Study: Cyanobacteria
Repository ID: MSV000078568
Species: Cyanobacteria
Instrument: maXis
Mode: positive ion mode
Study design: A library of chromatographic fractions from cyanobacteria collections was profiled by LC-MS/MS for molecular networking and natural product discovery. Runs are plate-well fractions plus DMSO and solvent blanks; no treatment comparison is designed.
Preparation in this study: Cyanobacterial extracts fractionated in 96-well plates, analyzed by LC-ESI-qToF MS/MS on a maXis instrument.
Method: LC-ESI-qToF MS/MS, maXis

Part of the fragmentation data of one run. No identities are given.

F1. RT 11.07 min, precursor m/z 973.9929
++++, >70%	494.564
+++, 30-70%	495.574
++, 10-30%	226.952,430.910,702.871
+, <10%	362.926,493.954,510.822,838.859,971.671

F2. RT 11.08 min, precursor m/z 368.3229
++++, >70%	282.315
+++, 30-70%	326.341
++, 10-30%	283.317,283.345
+, <10%	194.998,212.258,312.325,327.345,366.260,366.412

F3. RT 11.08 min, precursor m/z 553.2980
++++, >70%	497.279
+++, 30-70%	498.281
++, 10-30%	441.217,442.229,550.628,551.630
+, <10%	226.947,499.284,515.289,551.354

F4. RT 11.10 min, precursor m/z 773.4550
++++, >70%	226.951,495.293
+++, 30-70%	496.295,519.292
++, 10-30%	430.917,520.296,566.901,591.493,634.871,771.541

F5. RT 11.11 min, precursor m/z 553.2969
++++, >70%	497.279
++, 10-30%	441.224,498.283,550.622
+, <10%	442.221,499.284,551.360

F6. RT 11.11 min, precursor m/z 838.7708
++++, >70%	773.515
+++, 30-70%	226.951,835.556
++, 10-30%	362.929,430.909,567.881,634.883,702.856,774.515,836.556

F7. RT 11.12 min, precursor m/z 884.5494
++++, >70%	747.502
+++, 30-70%	748.506
++, 10-30%	226.953,328.150,374.158,494.568,744.854,824.593,881.500,881.586

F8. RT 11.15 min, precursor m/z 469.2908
++++, >70%	466.533
+++, 30-70%	200.956,466.320,467.536
++, 10-30%	110.041,208.198,353.793,355.370,386.685,466.839

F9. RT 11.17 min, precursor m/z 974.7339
++++, >70%	494.565
+++, 30-70%	430.915,495.568,838.835
++, 10-30%	226.951,362.922,524.598,703.862,773.511,970.640

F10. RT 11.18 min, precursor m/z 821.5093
++++, >70%	226.950
+++, 30-70%	175.955,192.113,199.160,217.103,350.805,430.917,817.559,817.609,819.547

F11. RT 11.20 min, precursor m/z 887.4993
++++, >70%	884.617
+++, 30-70%	226.950,362.930,375.161,631.332,659.360,747.496,748.499,885.628
++, 10-30%	572.458

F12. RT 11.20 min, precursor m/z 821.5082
++++, >70%	207.103,257.881,339.287,383.199,386.184,477.317,566.905,585.342,605.364,819.564

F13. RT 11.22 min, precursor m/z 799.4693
++++, >70%	226.951,521.312
+++, 30-70%	362.914,430.916,456.849,519.290,520.291,522.308,593.808,795.542

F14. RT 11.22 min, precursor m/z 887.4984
++++, >70%	226.955,631.330,632.335,884.614,885.622
+++, 30-70%	438.499,659.351,660.359,747.503,748.502

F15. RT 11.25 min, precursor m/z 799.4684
++++, >70%	226.949
+++, 30-70%	320.862,362.920,494.555,498.905,503.311,519.293,520.322,521.310,796.550

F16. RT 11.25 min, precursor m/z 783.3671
++++, >70%	781.191
+++, 30-70%	226.951,227.952,273.182,279.088,362.924,446.880,583.254,769.191,781.506

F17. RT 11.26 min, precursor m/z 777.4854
++++, >70%	522.591,774.513,774.873,775.525
+++, 30-70%	158.964,200.955,555.212,773.516,773.614,775.884

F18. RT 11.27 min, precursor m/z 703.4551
++++, >70%	430.913
+++, 30-70%	226.952,362.926,477.280,478.285,479.260,498.897,591.389
++, 10-30%	158.964,566.890

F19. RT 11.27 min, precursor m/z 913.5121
++++, >70%	631.331
+++, 30-70%	362.927,494.561,522.604,632.337,659.368,685.375,747.517,751.532,911.583

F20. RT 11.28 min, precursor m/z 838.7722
++++, >70%	226.952
+++, 30-70%	566.888,773.504
++, 10-30%	158.966,227.951,430.914,498.922,702.862,770.843,835.550

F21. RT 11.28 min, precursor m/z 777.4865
++++, >70%	522.592,774.518
+++, 30-70%	134.114,226.948,434.530,469.079,523.598,773.862,775.583,775.872

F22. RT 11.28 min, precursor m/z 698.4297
++++, >70%	226.951,477.281
+++, 30-70%	362.924,478.285
++, 10-30%	181.050,207.057,430.913,498.899,566.893,591.382

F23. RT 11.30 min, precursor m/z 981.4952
++++, >70%	913.586
+++, 30-70%	914.588
++, 10-30%	269.990,430.912,507.144,522.590,676.858,783.435,914.662,916.578

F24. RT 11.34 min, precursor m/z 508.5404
++++, >70%	371.170,506.557
+++, 30-70%	226.948,238.917,291.263,323.044,352.805,372.174,475.310,504.361

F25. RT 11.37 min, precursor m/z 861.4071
++++, >70%	158.963,226.952,362.918,583.258,584.258,605.238,859.798
+++, 30-70%	441.397,728.777,859.462

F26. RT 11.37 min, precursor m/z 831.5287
++++, >70%	720.473,761.517
+++, 30-70%	226.950,362.921,697.489,698.491,699.490,719.473,762.521,762.538

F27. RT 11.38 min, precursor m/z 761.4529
++++, >70%	697.481
+++, 30-70%	226.951,483.292
++, 10-30%	216.918,469.271,484.298,519.290,523.599,759.561,761.442

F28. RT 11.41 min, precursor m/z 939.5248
++++, >70%	659.359,660.367
+++, 30-70%	226.950,362.922,494.564,495.571,566.885,683.369,702.865,777.567

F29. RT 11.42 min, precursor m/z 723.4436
++++, >70%	495.295,685.431
+++, 30-70%	158.963,469.279,523.311,686.437,719.494,721.480
++, 10-30%	226.945,720.505

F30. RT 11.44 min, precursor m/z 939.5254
++++, >70%	659.363
+++, 30-70%	226.956,362.926,494.568,554.398,660.370,683.363,777.554,935.683
++, 10-30%	936.669

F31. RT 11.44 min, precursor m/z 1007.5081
++++, >70%	939.599
+++, 30-70%	940.605
++, 10-30%	226.956,566.886,941.611
+, <10%	430.913,699.365,723.502,809.444,961.592

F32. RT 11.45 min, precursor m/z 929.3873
++++, >70%	861.472
+++, 30-70%	862.473
++, 10-30%	226.946,345.015,469.282,583.254,723.504,724.509,863.472,927.662

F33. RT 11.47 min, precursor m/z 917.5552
++++, >70%	914.595
+++, 30-70%	362.931,723.496,745.466,747.510,783.429,785.070,817.545,915.065,915.775

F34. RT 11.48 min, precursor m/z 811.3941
++++, >70%	809.445
+++, 30-70%	555.217,583.249,809.514
++, 10-30%	226.954,554.211,556.228,584.261,809.568,809.632

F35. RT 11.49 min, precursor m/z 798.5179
++++, >70%	226.954
+++, 30-70%	430.913,541.201,571.427,574.332,686.452,687.462,794.526,795.532,796.552

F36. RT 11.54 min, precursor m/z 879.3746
++++, >70%	811.458
+++, 30-70%	749.514,812.457
++, 10-30%	226.950,416.391,521.302,556.224,583.248,584.243,813.459

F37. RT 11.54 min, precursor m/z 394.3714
++++, >70%	97.101,130.163,166.990,184.172,207.212,212.202,226.948,240.245,247.848,256.267

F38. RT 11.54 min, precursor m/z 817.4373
++++, >70%	749.517
+++, 30-70%	750.520
++, 10-30%	469.276,751.524
+, <10%	521.306,771.501,813.474,814.563,815.068,815.667

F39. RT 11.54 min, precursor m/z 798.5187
++++, >70%	430.915,686.465
+++, 30-70%	184.987,309.184,362.921,498.316,532.936,632.437,794.523,795.555

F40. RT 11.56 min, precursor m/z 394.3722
++++, >70%	130.160,226.953,392.213
+++, 30-70%	198.185,223.140,226.213,239.099,240.232,282.278,333.020

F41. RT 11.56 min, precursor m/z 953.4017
++++, >70%	749.515
+++, 30-70%	750.519
++, 10-30%	469.273,751.525,907.476,908.481
+, <10%	227.958,319.222,772.497,839.490

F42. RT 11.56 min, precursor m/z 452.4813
++++, >70%	215.246,216.922,228.268,242.285,256.302,259.027,291.266,320.200,385.169,450.363

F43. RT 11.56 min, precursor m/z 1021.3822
++++, >70%	749.517
++, 10-30%	349.130,469.274,561.291,750.520,771.495,976.460,1018.693,1019.695
+, <10%	509.261

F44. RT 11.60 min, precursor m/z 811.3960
++++, >70%	583.251
+++, 30-70%	555.221
++, 10-30%	146.119,270.986,556.219,557.225,584.257,585.254,749.514
+, <10%	226.950

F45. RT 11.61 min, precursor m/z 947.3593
++++, >70%	811.460
+++, 30-70%	812.470
++, 10-30%	217.112,265.971,296.942,556.215,749.514,872.597,943.592,945.725

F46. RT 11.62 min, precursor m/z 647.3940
++++, >70%	226.953,362.926,419.282,421.290,423.200,535.328,644.452,645.431
+++, 30-70%	387.242,588.431

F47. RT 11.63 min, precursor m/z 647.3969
++++, >70%	535.328
+++, 30-70%	282.312,423.191,449.449,479.279,480.275,536.328,609.516,644.433,645.428

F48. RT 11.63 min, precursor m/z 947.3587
++++, >70%	811.465
+++, 30-70%	812.470
++, 10-30%	226.948,494.558,555.214,583.253,749.508,813.462,879.460,880.467

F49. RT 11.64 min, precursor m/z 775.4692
++++, >70%	495.293
+++, 30-70%	226.951,237.228,311.249,349.253,371.169,521.313,772.568,772.866,773.866

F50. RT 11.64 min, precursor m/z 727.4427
++++, >70%	685.436
+++, 30-70%	686.440
++, 10-30%	687.443
+, <10%	505.313

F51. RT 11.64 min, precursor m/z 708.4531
++++, >70%	495.266,663.454
+++, 30-70%	439.204,496.267,551.326,607.398,664.459,705.507
++, 10-30%	383.153,665.460

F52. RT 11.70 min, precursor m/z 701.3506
++++, >70%	698.483
+++, 30-70%	226.952,430.911,698.986
++, 10-30%	158.964,362.927,498.905,566.891,592.380,663.450

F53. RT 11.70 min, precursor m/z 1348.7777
++++, >70%	685.434
+++, 30-70%	686.438
++, 10-30%	687.438

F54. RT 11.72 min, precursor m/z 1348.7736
++++, >70%	685.432
+++, 30-70%	686.439
++, 10-30%	687.444
+, <10%	176.064,684.874,685.202,686.542,848.930,901.442,1120.403

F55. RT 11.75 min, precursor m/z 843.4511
++++, >70%	775.533
+++, 30-70%	776.537
++, 10-30%	497.308,777.539
+, <10%	498.314,519.289,778.539,797.517,798.510,799.519

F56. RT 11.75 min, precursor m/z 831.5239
++++, >70%	477.280,719.464,770.556
+++, 30-70%	124.085,388.896,478.301,635.278,656.461,775.524,829.565

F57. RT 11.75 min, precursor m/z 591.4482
++++, >70%	313.273,335.257
+++, 30-70%	573.487
++, 10-30%	95.090,243.210,261.225,314.277,336.262,553.451,589.391

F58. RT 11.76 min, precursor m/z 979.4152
++++, >70%	775.532
++, 10-30%	226.947,323.188,497.315,559.282,776.534,933.492,934.492
+, <10%	315.226,798.509

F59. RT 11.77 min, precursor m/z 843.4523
++++, >70%	775.532
+++, 30-70%	776.536
++, 10-30%	497.308,777.539
+, <10%	498.312,519.291,778.537,797.516,841.690

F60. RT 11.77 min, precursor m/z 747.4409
++++, >70%	251.090
+++, 30-70%	205.086,233.082,269.100,469.281,470.279,494.567,635.370,709.382,745.529
